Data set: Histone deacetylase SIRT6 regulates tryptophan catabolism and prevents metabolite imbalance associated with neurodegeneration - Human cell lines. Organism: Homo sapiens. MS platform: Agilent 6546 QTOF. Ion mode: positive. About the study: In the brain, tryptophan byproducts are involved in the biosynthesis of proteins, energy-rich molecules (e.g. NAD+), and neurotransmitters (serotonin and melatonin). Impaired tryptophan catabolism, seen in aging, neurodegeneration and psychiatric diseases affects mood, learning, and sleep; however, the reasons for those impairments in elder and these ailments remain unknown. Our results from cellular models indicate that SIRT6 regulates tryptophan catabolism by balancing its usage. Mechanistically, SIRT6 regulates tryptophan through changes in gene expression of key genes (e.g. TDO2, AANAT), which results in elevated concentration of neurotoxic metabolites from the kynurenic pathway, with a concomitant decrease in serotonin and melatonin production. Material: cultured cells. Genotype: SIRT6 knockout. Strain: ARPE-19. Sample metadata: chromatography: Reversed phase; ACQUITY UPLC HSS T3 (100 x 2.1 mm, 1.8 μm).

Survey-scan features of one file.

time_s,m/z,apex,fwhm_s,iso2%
786,227.200,6.1e4,5,-
786,244.227,2.6e4,6,-
788,337.234,1.5e5,6,-
788,332.279,3.8e4,6,-
788,315.253,3.3e4,5,-
788,454.313,2.2e4,5,-
788,353.208,1.9e4,5,-
790,360.310,1.9e4,6,-
792,170.096,1.4e5,5,-
793,337.104,2.1e4,5,-
795,326.377,1.1e5,5,-
795,387.271,1.7e4,11,-
795,826.458,1.7e4,163,-
800,399.358,2.7e4,5,-
800,421.339,2.2e4,5,-
801,209.153,5.3e4,6,-
801,167.070,5.0e4,5,-
801,297.082,2.9e4,5,-
801,225.148,1.8e4,6,-
801,105.033,1.7e4,5,-
805,236.029,2.9e4,5,-
806,299.182,1.2e5,8,-
806,294.227,6.2e4,6,-
806,322.258,4.1e4,5,-
806,277.200,2.4e4,5,-
808,311.125,2.3e4,5,-
811,437.311,5.7e4,5,-
811,414.237,5.3e4,5,-
812,430.388,3.0e4,6,-
813,200.200,1.5e5,5,-
813,387.271,3.5e4,6,-
813,382.315,1.8e4,5,-
815,377.135,4.9e4,6,-
815,400.211,3.5e4,6,-
815,343.245,1.8e4,5,-
816,167.034,8.4e4,5,-
816,301.140,4.5e4,5,-
817,825.957,1.8e4,148,-
820,221.153,2.1e4,8,-
821,197.153,7.5e4,6,-
821,824.526,2.3e4,170,-
822,338.341,1.9e4,40,-
822,887.562,1.7e4,182,-
825,261.105,5.6e4,6,-
825,283.088,4.5e4,6,-
826,298.346,6.7e4,18,-
827,518.321,1.8e4,5,-
828,279.101,8.8e4,5,-
828,496.339,5.3e4,6,-
828,363.099,4.3e4,5,-
828,325.143,3.6e4,5,-
830,223.169,2.6e4,4,-
830,546.487,2.4e4,31,-
835,312.229,1.2e5,8,-
835,267.171,1.0e5,8,-
835,289.153,9.0e4,8,-
835,380.336,5.5e4,15,-
835,329.208,2.0e4,13,-
836,357.260,1.3e5,14,-
836,308.279,1.0e5,14,-
836,269.208,6.9e4,11,-
836,352.305,6.1e4,14,-
836,291.252,3.8e4,13,-
836,807.499,3.1e4,208,-
837,370.201,4.3e4,6,-
837,325.143,4.2e4,5,-
837,65.012,3.0e4,372,-
837,761.514,1.7e4,158,-
838,228.232,2.9e4,5,-
838,904.589,1.8e4,144,-
841,791.561,8.0e4,195,-
842,374.253,2.3e4,9,-
842,351.177,1.8e4,8,-
843,266.211,1.3e5,19,-
843,221.153,2.7e4,15,-
843,238.180,2.3e4,16,-
843,788.540,2.0e4,163,-
845,257.147,4.4e4,103,-
846,792.564,2.5e4,180,-
847,195.174,4.0e4,5,-
848,235.169,1.2e5,5,-
848,352.230,2.9e4,5,-
848,220.112,1.8e4,5,-
850,313.234,1.3e5,8,-
850,336.310,9.0e4,8,-
850,249.184,4.4e4,6,-
850,308.279,4.2e4,6,-
851,316.284,2.4e4,6,-
851,853.473,2.3e4,11,-
851,848.514,2.2e4,8,-
851,455.344,1.9e4,5,-
852,338.266,3.8e4,6,-
854,209.153,2.3e4,6,-
854,322.271,1.9e4,14,-
855,804.484,3.8e4,9,-
855,809.443,2.5e4,6,-
856,322.237,1.1e5,5,-
856,484.383,2.0e4,8,-
857,760.461,4.4e4,6,-
857,765.417,3.0e4,6,-
859,156.042,9.2e4,140,-
859,445.312,2.8e4,10,-
859,440.357,2.1e4,9,-
860,716.435,4.1e4,6,-
860,721.390,2.7e4,8,-
860,176.139,2.3e4,91,-
861,401.286,5.2e4,8,-
861,365.135,4.1e4,9,-
861,396.331,2.3e4,9,-
862,672.409,3.4e4,6,-
862,677.365,2.3e4,9,-
864,269.208,1.5e5,6,-
864,292.284,3.9e4,6,-
864,444.307,3.2e4,5,-
864,247.226,2.4e4,6,-
864,421.232,2.4e4,5,-
864,399.249,2.4e4,5,-
864,264.253,1.8e4,6,-
865,277.179,9.6e4,5,-
865,262.144,3.6e4,4,-
865,633.338,2.1e4,6,-
865,388.211,2.0e4,10,-
865,628.383,1.9e4,8,-
866,361.234,5.5e4,8,-
866,405.261,2.3e4,6,-
866,449.286,2.0e4,5,-
866,356.280,1.9e4,11,-
867,384.310,5.8e4,9,-
869,317.208,3.1e4,6,-
870,358.201,2.9e4,5,-
874,213.148,1.1e5,5,-
874,297.146,7.2e4,5,-
876,177.134,2.3e4,89,-
877,411.093,5.9e4,5,-
877,59.060,5.4e4,216,-
877,389.111,2.1e4,5,-
879,383.203,8.2e4,6,-
879,406.279,5.8e4,6,-
880,283.224,3.1e4,16,-
882,812.539,8.9e4,88,17
882,784.510,5.5e4,154,-
882,829.482,5.4e4,157,-
882,103.955,4.9e4,184,-
882,720.551,4.8e4,76,14
882,327.250,4.8e4,25,-
882,760.583,4.6e4,5,-
882,718.536,4.1e4,91,-
882,760.510,3.5e4,157,-
882,909.544,3.3e4,134,20
882,834.521,3.1e4,89,-
882,840.572,3.0e4,119,20
882,816.645,2.9e4,5,-
882,79.989,2.8e4,308,-
882,806.492,2.6e4,89,-
882,786.524,2.5e4,150,-
882,748.582,2.5e4,5,-
882,813.682,2.5e4,6,-
882,105.954,2.4e4,168,-
882,801.682,2.3e4,6,-
882,701.557,2.3e4,6,-
882,786.598,2.2e4,6,-
882,330.072,2.2e4,91,-
882,790.626,2.1e4,6,-
882,675.542,1.8e4,5,-
882,788.612,1.8e4,6,-
882,803.466,1.8e4,187,-
882,248.200,1.7e4,9,-
884,314.305,4.5e4,8,-
884,291.229,4.2e4,8,-
884,185.114,4.1e4,179,-
884,317.114,3.1e4,6,-
884,726.511,2.8e4,94,-
884,782.492,2.3e4,128,-
884,808.504,1.9e4,178,-
884,205.085,1.8e4,6,-
884,149.023,1.7e4,5,-
885,851.463,2.1e4,112,-
886,744.552,2.3e4,101,-
889,80.948,4.8e4,109,-
889,384.310,3.8e4,5,-
889,162.907,3.6e4,140,-
889,361.234,3.2e4,5,-
889,60.050,1.8e4,316,-
890,90.976,1.4e5,203,-
890,368.424,2.5e4,23,-
890,719.539,1.8e4,107,-
891,498.399,2.4e4,10,-
892,252.232,1.4e5,8,-
892,321.166,2.0e4,5,-
894,459.328,2.9e4,10,-
894,454.373,2.5e4,9,-
895,415.302,4.1e4,11,-
896,410.347,1.8e4,13,-
901,930.423,3.1e4,13,23
901,375.321,2.7e4,6,-
902,907.348,4.4e4,13,20
902,766.535,2.0e4,89,-
902,319.224,1.9e4,55,-
904,725.507,6.2e4,95,-
904,283.224,5.1e4,6,-
904,414.182,2.5e4,6,-
904,306.300,1.9e4,6,-
906,378.263,8.6e4,11,-
906,355.187,4.1e4,11,-
906,342.300,2.1e4,49,-
906,700.555,1.8e4,9,-
909,371.276,3.7e4,8,-
910,747.490,2.8e4,101,-
912,352.245,2.6e4,8,-
912,375.321,2.4e4,8,-
912,368.219,1.7e4,6,-
916,173.078,3.9e4,157,-
916,952.576,2.7e4,8,24
916,957.531,2.1e4,8,-
919,441.187,1.1e5,5,-
919,403.232,7.7e4,5,-
919,908.549,3.9e4,9,-
919,913.505,3.0e4,9,-
920,776.570,1.8e4,11,-
921,864.523,4.8e4,9,18
921,869.479,3.3e4,9,25
921,716.550,1.9e4,14,-
922,820.497,3.9e4,8,16
922,732.545,3.5e4,13,17
922,721.505,3.4e4,83,-
922,825.453,3.3e4,8,-
922,656.529,2.9e4,9,-
922,737.500,2.7e4,13,-
922,722.505,2.6e4,80,-
924,701.408,7.1e4,79,-
924,781.427,3.1e4,8,-
925,776.471,3.6e4,8,-
926,688.519,9.6e4,11,11
926,693.474,6.1e4,11,12
926,737.400,2.8e4,8,-
926,732.445,2.3e4,8,-
927,693.374,2.0e4,8,-
929,649.448,1.1e5,13,10
929,217.104,4.5e4,209,-
929,665.422,2.6e4,13,21
929,337.142,2.2e4,6,-
930,672.524,3.6e4,13,-
930,226.951,2.8e4,169,-
932,628.498,5.5e4,13,-
932,621.396,3.6e4,13,-
934,354.276,3.3e4,6,-
934,363.250,2.0e4,11,-
934,331.200,1.7e4,5,-
935,584.472,8.9e4,14,-
935,577.370,5.1e4,11,-
937,540.446,1.5e5,14,8
937,533.344,5.9e4,11,13
939,612.503,3.9e4,9,-
940,489.318,6.4e4,13,13
940,445.291,4.1e4,13,18
941,363.309,4.9e4,11,-
942,365.345,7.3e4,13,-
942,401.265,4.1e4,13,-
945,485.111,6.4e4,5,-
947,429.260,2.6e4,6,-
947,452.336,1.8e4,5,-
950,656.224,6.6e4,8,-
950,633.148,6.3e4,8,41
950,657.225,4.8e4,8,27
950,649.123,3.5e4,9,52
950,628.193,3.5e4,8,37
952,336.310,1.5e5,6,-
952,320.315,6.3e4,6,-
952,357.239,4.6e4,6,-
952,959.684,4.3e4,6,-
952,292.284,3.9e4,6,-
952,681.482,3.1e4,84,-
952,275.257,3.1e4,6,-
952,319.284,3.0e4,6,-
954,413.286,2.2e4,16,-
955,568.477,5.5e4,8,-
955,457.312,2.2e4,16,-
955,415.042,2.1e4,8,-
956,680.478,6.8e4,85,-
959,682.361,2.6e4,5,-
959,659.285,2.1e4,5,-
959,427.245,2.1e4,5,-
959,450.320,2.0e4,5,-
963,751.516,3.5e4,15,-
964,746.561,5.5e4,15,-
965,723.464,2.8e4,15,-
965,730.565,1.9e4,16,-
966,702.535,1.3e5,15,13
966,707.490,7.7e4,15,-
969,663.462,1.5e5,18,10
969,790.586,2.1e4,16,-
970,621.444,1.9e4,16,-
971,505.349,1.4e5,8,8
971,500.393,9.4e4,8,7
971,524.451,6.6e4,8,-
971,642.513,5.3e4,15,11
971,549.374,2.9e4,9,-
971,529.406,2.6e4,8,-
971,636.415,2.1e4,16,-
973,456.367,1.5e5,6,7
973,368.315,1.2e5,8,-
973,396.346,1.2e5,8,-
973,576.415,1.2e5,15,-
973,433.270,8.1e4,8,10
973,389.244,4.2e4,8,-
973,599.490,3.2e4,16,-
973,544.419,2.5e4,8,-
973,477.297,2.4e4,6,-
973,351.288,2.1e4,6,-
976,489.365,4.8e4,15,-
976,679.438,4.4e4,16,-
976,686.539,3.1e4,16,-
976,512.440,2.0e4,20,-
978,311.255,1.2e5,16,-
978,459.307,8.1e4,16,-
978,377.325,6.4e4,16,-
978,334.331,3.7e4,15,-
978,151.096,2.2e4,16,-
979,635.411,6.1e4,16,-
981,598.487,8.8e4,15,-
981,591.385,7.7e4,15,14
981,577.417,2.6e4,16,-
984,547.359,1.0e5,16,-
985,503.333,1.1e5,15,12
986,415.281,7.9e4,16,11
986,371.255,4.8e4,16,-
986,333.299,3.6e4,16,-
986,440.383,3.2e4,6,-
986,406.388,1.9e4,19,-
986,450.414,1.9e4,15,-
988,480.424,6.1e4,9,-
988,485.380,3.7e4,9,-
988,508.456,1.9e4,9,-
990,417.296,5.0e4,6,-
990,440.374,4.4e4,5,-
990,461.322,4.4e4,6,-
990,425.286,4.4e4,6,-
990,448.362,2.2e4,5,-
990,887.727,1.7e4,105,-
991,915.760,1.4e5,123,21
991,889.744,9.6e4,115,-
991,941.775,6.4e4,114,-
991,730.243,6.0e4,9,58
991,911.727,3.5e4,103,-
991,702.212,3.3e4,9,44
991,867.702,3.3e4,94,-
991,909.712,3.1e4,108,-
991,723.141,2.3e4,11,56
991,885.710,2.1e4,98,-
991,505.347,1.8e4,6,-
993,707.167,4.7e4,10,49
993,842.690,3.4e4,94,-
993,373.270,3.0e4,5,-
993,913.742,2.3e4,93,-
993,937.743,2.0e4,94,-
994,869.716,2.1e4,95,22
994,687.566,2.0e4,109,-
1000,391.283,6.9e4,8,-
1000,464.372,4.5e4,9,20
1000,429.239,2.8e4,8,-
1000,803.541,2.4e4,6,-
1003,883.694,2.0e4,110,-
1004,841.687,5.5e4,104,-
1005,270.279,6.7e4,5,-
1005,891.751,2.0e4,117,-
1006,441.354,2.6e4,8,-
1006,464.430,2.2e4,9,-
1008,868.706,1.9e4,108,-
1010,393.297,1.1e5,8,-
1010,416.372,6.0e4,8,-
1010,760.577,2.3e4,21,-
1010,265.962,2.1e4,113,-
1011,129.987,6.5e4,117,-
1011,716.550,5.1e4,21,-
1014,672.524,9.3e4,23,11
1014,582.205,4.0e4,5,-
1014,559.130,3.7e4,5,-
1014,583.207,2.9e4,5,-
1016,628.498,1.4e5,21,-
1016,633.453,9.1e4,20,10
1016,649.428,2.9e4,20,18
1019,589.427,1.4e5,20,8
1019,605.401,3.6e4,19,15
1020,561.375,4.5e4,14,14
1021,325.270,5.1e4,13,-
1021,517.349,5.0e4,10,14
1021,429.296,3.3e4,10,-
1021,391.341,2.0e4,11,-
1023,364.341,7.7e4,25,-
1023,473.323,3.9e4,13,16
1023,464.429,3.2e4,14,-
1026,764.572,2.2e4,28,-
1026,744.581,1.7e4,20,-
1028,677.479,5.5e4,21,12
1028,763.515,4.3e4,24,-
1028,693.454,2.2e4,21,-
1029,700.555,4.8e4,14,-
1030,656.529,1.1e5,10,10
1030,420.404,6.5e4,15,-
1030,186.221,4.3e4,148,-
